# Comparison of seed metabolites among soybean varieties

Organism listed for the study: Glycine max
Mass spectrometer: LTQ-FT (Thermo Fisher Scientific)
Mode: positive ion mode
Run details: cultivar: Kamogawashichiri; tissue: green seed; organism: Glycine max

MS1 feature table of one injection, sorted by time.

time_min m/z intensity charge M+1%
47.57 1126.686 1.4e3 - -
47.57 609.242 9.8e2 - -
47.61 740.581 2.6e3 - -
47.61 391.276 2.2e3 - -
47.61 391.263 2.0e3 - -
47.61 380.022 1.3e3 - -
47.61 195.639 1.1e3 - -
47.61 810.892 1.0e3 - -
47.61 711.495 1.0e3 - -
47.61 1141.619 8.5e2 - -
47.65 391.269 1.8e3 - -
47.65 1494.603 1.7e3 - -
47.65 376.054 1.1e3 - -
47.65 810.323 9.2e2 - -
47.65 1102.639 8.7e2 - -
47.69 378.051 9.8e2 - -
47.73 742.530 4.8e3 1 29
47.73 391.274 4.0e3 1 37
47.73 391.291 3.4e3 - -
47.73 551.351 1.7e3 - -
47.73 1426.001 1.4e3 - -
47.73 370.264 9.1e2 - -
47.77 376.019 2.5e3 - -
47.77 391.296 2.4e3 - -
47.77 370.253 1.8e3 2 47
47.77 1124.788 9.6e2 - -
47.77 188.017 9.5e2 - -
47.77 392.266 9.1e2 - -
47.77 810.943 9.0e2 - -
47.81 740.432 1.5e3 - -
47.81 810.460 1.0e3 - -
47.84 551.853 1.4e3 - -
47.84 380.024 1.3e3 - -
47.84 189.014 1.1e3 - -
47.93 1126.686 1.3e3 - -
47.93 740.600 1.2e3 - -
47.93 1118.597 9.3e2 - -
47.97 1101.577 1.7e3 - -
47.97 541.282 1.3e3 - -
47.97 686.452 9.6e2 - -
47.97 810.326 9.5e2 - -
48.01 378.016 2.5e3 - -
48.01 986.605 1.0e3 - -
48.01 625.287 8.8e2 - -
48.01 871.473 8.8e2 - -
48.05 1141.708 1.1e3 - -
48.05 370.273 8.3e2 - -
48.09 1133.708 2.1e3 - -
48.09 741.472 2.0e3 - -
48.09 1132.872 8.8e2 - -
48.13 687.496 2.6e3 - -
48.13 1101.644 2.4e3 - -
48.13 1123.760 1.9e3 1 74
48.13 1132.834 1.6e3 - -
48.13 1424.997 1.6e3 - -
48.13 236.179 1.4e3 - -
48.13 561.820 1.1e3 - -
48.17 740.544 6.6e3 - -
48.17 740.563 4.4e3 - -
48.17 609.294 3.1e3 - -
48.17 378.016 2.6e3 - -
48.17 1123.593 2.6e3 - -
48.17 625.458 2.4e3 - -
48.17 1124.822 1.5e3 - -
48.17 1119.636 1.4e3 - -
48.17 1132.614 1.2e3 - -
48.17 704.523 1.2e3 - -
48.17 308.001 1.2e3 - -
48.17 810.394 1.2e3 - -
48.17 1125.741 1.1e3 - -
48.17 609.243 9.9e2 - -
48.21 1139.615 4.9e3 1 59
48.21 740.469 3.4e3 - -
48.21 746.505 2.1e3 - -
48.21 1052.807 1.3e3 - -
48.25 1124.512 2.1e3 - -
48.25 609.266 1.8e3 - -
48.25 871.496 1.4e3 - -
48.25 1134.713 9.1e2 - -
48.25 740.414 8.5e2 - -
48.25 189.015 8.4e2 - -
48.29 1134.748 3.8e3 - -
48.29 741.548 2.9e3 - -
48.29 1104.710 1.3e3 - -
48.29 1133.835 1.0e3 - -
48.29 188.017 9.7e2 - -
48.34 1142.661 2.4e3 - -
48.34 370.258 1.9e3 - -
48.34 1120.756 1.7e3 - -
48.34 1119.823 1.6e3 - -
48.34 787.605 1.2e3 - -
48.34 726.508 1.1e3 - -
48.34 702.471 1.0e3 - -
48.38 376.019 2.5e3 - -
48.38 741.567 2.3e3 - -
48.38 370.253 2.1e3 - -
48.38 1101.827 1.7e3 - -
48.38 1139.785 1.1e3 - -
48.38 1132.565 1.0e3 - -
48.42 378.030 2.4e3 - -
48.42 541.282 1.9e3 - -
48.42 1132.791 1.7e3 - -
48.42 1146.756 1.5e3 - -
48.42 551.854 1.5e3 - -
48.42 1102.615 1.3e3 - -
48.42 370.240 8.9e2 - -
48.42 1102.537 8.8e2 - -
48.46 569.818 9.3e2 - -
48.51 762.529 1.7e3 - -
48.51 740.602 1.6e3 - -
48.51 1135.751 1.3e3 - -
48.51 378.046 1.3e3 - -
48.51 1139.523 1.0e3 - -
48.51 569.828 1.0e3 - -
48.55 377.041 2.4e3 - -
48.55 1132.706 2.3e3 - -
48.55 872.606 1.3e3 - -
48.59 540.614 2.4e3 - -
48.59 1125.716 1.5e3 - -
48.59 1132.652 1.4e3 - -
48.64 742.543 1.6e3 - -
48.64 1120.696 1.1e3 - -
48.64 188.017 9.7e2 - -
48.64 742.485 8.9e2 - -
48.64 1119.864 8.7e2 - -
48.68 811.920 1.5e3 - -
48.68 858.521 1.1e3 - -
48.68 743.486 9.7e2 - -
48.68 1118.601 9.5e2 1 97
48.68 1123.784 8.4e2 - -
48.72 376.019 2.0e3 1 28
48.72 741.585 1.2e3 - -
48.72 376.053 9.9e2 - -
48.72 1125.744 9.6e2 - -
48.77 609.294 2.3e3 - -
48.81 607.291 2.5e3 - -
48.81 608.295 2.0e3 - -
48.81 738.480 1.2e3 - -
48.85 391.284 4.6e3 - -
48.85 607.266 1.6e3 1 57
48.85 1141.745 9.4e2 - -
48.85 469.338 9.3e2 - -
48.90 378.038 3.1e3 - -
48.90 871.475 8.9e2 - -
48.98 702.214 2.1e3 - -
48.98 1494.597 1.4e3 - -
48.98 188.018 1.0e3 - -
49.02 378.016 2.5e3 - -
49.02 1140.570 1.9e3 - -
49.02 567.420 1.6e3 - -
49.02 569.806 9.9e2 - -
49.07 376.019 2.2e3 - -
49.16 304.641 1.2e3 - -
49.20 1146.753 1.2e3 - -
49.25 1103.720 2.3e3 - -
49.25 871.602 1.8e3 - -
49.25 1139.785 1.1e3 - -
49.25 309.998 1.1e3 - -
49.29 810.849 9.0e2 - -
49.29 745.524 8.9e2 - -
49.34 1119.697 2.9e3 1 38
49.38 382.029 1.8e3 - -
49.43 280.263 2.5e3 - -
49.43 1133.710 2.2e3 - -
49.43 609.243 9.2e2 - -
49.52 1118.646 1.5e3 - -
49.52 951.568 1.2e3 - -
49.52 1102.536 9.7e2 - -
49.52 1102.630 8.3e2 - -
49.56 1125.715 1.6e3 - -
49.56 1133.793 1.4e3 - -
49.56 1133.670 1.0e3 - -
49.61 968.595 1.6e3 - -
49.61 810.963 1.1e3 - -
49.65 857.519 1.3e3 - -
49.65 1104.707 1.3e3 - -
49.65 685.499 9.6e2 - -
49.65 376.009 8.6e2 - -
49.74 1118.551 1.1e3 - -
49.74 732.564 1.1e3 - -
49.74 1118.860 1.0e3 - -
49.74 1124.788 9.1e2 - -
49.74 1125.516 8.6e2 - -
49.74 117.589 8.6e2 - -
49.79 1146.758 1.3e3 - -
49.79 550.829 1.0e3 - -
49.79 1124.823 9.2e2 - -
49.79 874.583 9.1e2 - -
49.83 778.538 4.3e3 - -
49.83 376.019 2.1e3 - -
49.92 1123.590 2.1e3 - -
49.92 1123.868 9.8e2 - -
49.97 551.853 1.5e3 - -
49.97 874.543 8.5e2 - -
50.01 1120.755 1.8e3 - -
50.01 1103.671 9.1e2 - -
50.01 609.244 8.5e2 - -
50.06 378.030 1.7e3 - -
50.06 711.497 1.1e3 - -
50.06 377.044 1.1e3 - -
50.06 1118.599 8.8e2 - -
50.10 551.352 1.8e3 - -
50.10 778.498 9.9e2 - -
50.15 376.019 2.0e3 - -
50.15 1124.764 1.5e3 - -
50.15 824.552 1.2e3 - -
50.15 810.896 8.8e2 - -
50.20 117.589 9.0e2 - -
50.24 626.280 8.4e2 - -
50.29 1124.711 4.5e3 - -
50.29 1123.820 2.1e3 - -
50.29 1119.815 1.3e3 - -
50.33 716.523 1.3e3 - -
50.38 1120.694 1.1e3 - -
50.38 704.524 1.1e3 - -
50.38 1141.750 1.0e3 - -
50.43 377.041 2.2e3 - -
50.43 304.639 9.7e2 - -
50.43 763.534 9.2e2 - -
50.47 1123.786 2.0e3 - -
50.47 1139.783 1.1e3 - -
50.47 810.849 8.3e2 - -
50.52 1103.675 1.3e3 - -
50.52 1139.476 9.7e2 - -
50.56 378.016 2.2e3 - -
50.61 1125.712 1.3e3 - -
50.66 1132.649 1.5e3 - -
50.66 1124.764 1.3e3 - -
50.66 1141.622 1.0e3 - -
50.70 1119.695 2.7e3 - -
50.70 727.510 1.7e3 - -
50.70 1133.793 1.2e3 - -
50.70 810.943 9.2e2 - -
50.70 1102.537 8.4e2 - -
50.80 1123.759 2.3e3 - -
50.80 1133.711 1.9e3 - -
50.80 551.853 1.1e3 - -
50.80 796.595 1.0e3 - -
50.80 117.589 8.6e2 - -
50.84 1132.791 1.7e3 - -
50.84 1146.758 1.7e3 - -
50.84 610.259 9.6e2 - -
50.89 376.019 2.2e3 - -
50.89 811.920 1.5e3 - -
50.93 740.534 2.8e3 - -
50.93 609.229 1.1e3 - -
50.98 704.522 1.3e3 - -
50.98 1119.638 1.1e3 1 43
50.98 1123.432 8.3e2 - -
51.03 1101.639 1.4e3 - -
51.03 1120.756 1.2e3 - -
51.03 810.394 9.8e2 - -
51.07 376.053 1.0e3 - -
51.07 380.011 1.0e3 - -
51.07 1132.613 9.7e2 - -
51.12 304.639 1.0e3 - -
51.12 1125.562 8.3e2 - -
51.16 822.536 2.2e3 - -
51.16 1120.697 1.3e3 - -
51.16 1102.614 1.1e3 - -
51.16 559.853 9.2e2 - -
51.21 1139.699 3.2e3 1 95
51.21 376.019 2.8e3 - -
51.21 1104.712 1.4e3 - -
51.21 1102.640 1.4e3 - -
51.21 1125.741 1.1e3 - -
51.21 794.535 1.0e3 - -
51.26 1123.735 3.9e3 - -
51.26 1125.714 2.1e3 - -
51.26 541.281 1.8e3 - -
51.26 1494.595 1.5e3 - -
51.26 609.266 1.5e3 - -
51.26 1124.783 1.5e3 - -
51.30 794.578 7.9e3 1 41
51.30 540.613 3.1e3 - -
51.30 779.541 1.6e3 - -
51.30 551.854 1.3e3 - -
51.30 117.589 1.3e3 - -
51.30 1102.581 1.2e3 - -
51.30 810.893 8.4e2 - -
51.35 378.038 4.3e3 - -
51.35 726.507 3.1e3 - -
51.35 382.029 1.4e3 - -
51.35 308.001 1.3e3 - -
51.35 304.641 1.3e3 - -
51.35 997.766 1.1e3 - -
51.39 710.484 2.6e3 - -
51.39 378.016 2.5e3 - -
51.39 1141.707 1.4e3 - -
51.39 699.596 1.1e3 - -
51.39 1103.758 8.4e2 - -
51.44 609.295 2.4e3 - -
51.44 376.032 2.4e3 1 31
51.44 391.286 1.5e3 - -
51.48 376.054 1.2e3 - -
51.48 117.590 8.6e2 - -
51.53 609.268 1.6e3 - -
51.53 1118.630 1.6e3 - -
51.53 610.260 8.7e2 - -
51.58 1123.780 1.6e3 - -
51.58 1133.833 9.8e2 - -
51.58 1139.777 9.0e2 - -
51.62 1119.782 1.7e3 - -
51.62 1140.703 1.6e3 - -
51.67 378.016 2.3e3 - -
51.67 778.554 2.2e3 - -
51.67 1124.767 1.3e3 - -
51.67 1119.555 8.4e2 - -
51.76 1101.577 1.6e3 - -
51.76 939.604 1.5e3 - -
51.76 379.029 9.4e2 - -
51.81 1120.787 8.4e2 - -
51.86 615.499 8.3e3 1 37
51.86 617.421 1.5e3 - -
51.86 559.353 1.4e3 - -
51.86 309.998 1.3e3 - -
51.86 1133.708 1.2e3 - -
51.86 615.474 1.2e3 - -
51.86 380.026 1.0e3 - -
51.86 1125.560 8.9e2 - -
51.86 377.022 8.6e2 - -
51.86 810.825 8.5e2 - -
51.90 599.409 6.2e3 1 34
51.90 956.632 3.2e3 1 57
51.90 378.015 2.6e3 - -
51.90 1119.819 1.3e3 - -
51.90 615.448 9.2e2 - -
51.95 777.552 4.6e3 - -
51.95 1125.714 1.7e3 - -
51.95 1119.652 1.4e3 - -
51.95 569.849 8.9e2 - -
51.99 709.481 4.5e3 - -
51.99 862.328 1.6e3 - -
51.99 726.545 9.5e2 - -
51.99 711.496 9.2e2 - -
52.04 379.038 3.9e3 - -
52.04 376.019 2.8e3 - -
52.04 810.894 1.1e3 - -
52.04 188.017 1.1e3 - -
52.04 573.488 1.0e3 - -
52.04 599.385 9.2e2 - -
52.04 1147.757 8.7e2 - -
52.08 1121.733 1.3e3 - -
52.08 810.943 9.2e2 - -
52.13 1132.705 1.2e3 - -
52.13 541.282 1.1e3 - -
52.21 379.038 4.0e3 - -
52.21 236.184 3.3e3 - -
52.21 1102.642 1.2e3 - -
52.26 378.038 3.2e3 - -
52.26 570.828 1.1e3 - -
52.26 609.242 9.8e2 - -
52.30 1101.533 1.7e3 1 78
52.30 1102.791 1.5e3 - -
52.35 1118.641 1.6e3 - -
52.39 378.021 2.6e3 - -
52.43 583.415 2.4e3 1 55
52.43 1120.755 1.8e3 - -
52.43 379.044 1.3e3 - -
52.47 619.529 1.4e3 - -
52.47 1119.636 1.1e3 - -
52.47 1125.560 9.9e2 - -
52.47 1118.598 9.4e2 - -
52.51 541.279 1.1e3 - -
52.51 1118.861 1.0e3 - -
52.51 117.589 9.4e2 - -
52.56 1123.709 7.7e3 1 58
52.56 378.016 2.9e3 - -
52.56 824.552 1.8e3 - -
52.56 810.371 1.2e3 - -
52.56 1124.826 1.2e3 - -
52.56 810.962 8.9e2 - -
52.56 873.533 8.5e2 - -
52.60 1118.818 2.4e3 - -
52.60 600.419 1.0e3 - -
52.60 1101.831 9.1e2 - -
52.60 1118.550 8.7e2 1 99
52.64 1494.581 1.6e3 - -
52.64 380.022 1.4e3 - -
52.64 685.449 9.1e2 - -
52.68 436.277 1.2e3 - -
52.72 376.019 2.9e3 - -
52.72 609.295 2.2e3 - -
52.72 304.639 9.8e2 - -
52.76 236.184 3.0e3 - -
52.76 699.595 1.3e3 - -
52.76 1146.758 1.3e3 - -
52.76 435.788 1.2e3 - -
52.76 609.268 9.4e2 - -
52.81 811.920 1.5e3 - -
52.81 1118.628 1.1e3 - -
52.85 376.048 1.9e3 - -
52.85 960.662 1.7e3 - -
52.85 873.530 1.3e3 - -
52.85 872.476 1.3e3 - -
52.85 1125.742 1.2e3 - -
52.89 1118.778 2.3e3 - -
52.89 872.501 1.3e3 - -
52.89 885.505 8.8e2 - -
52.93 871.627 3.8e3 - -
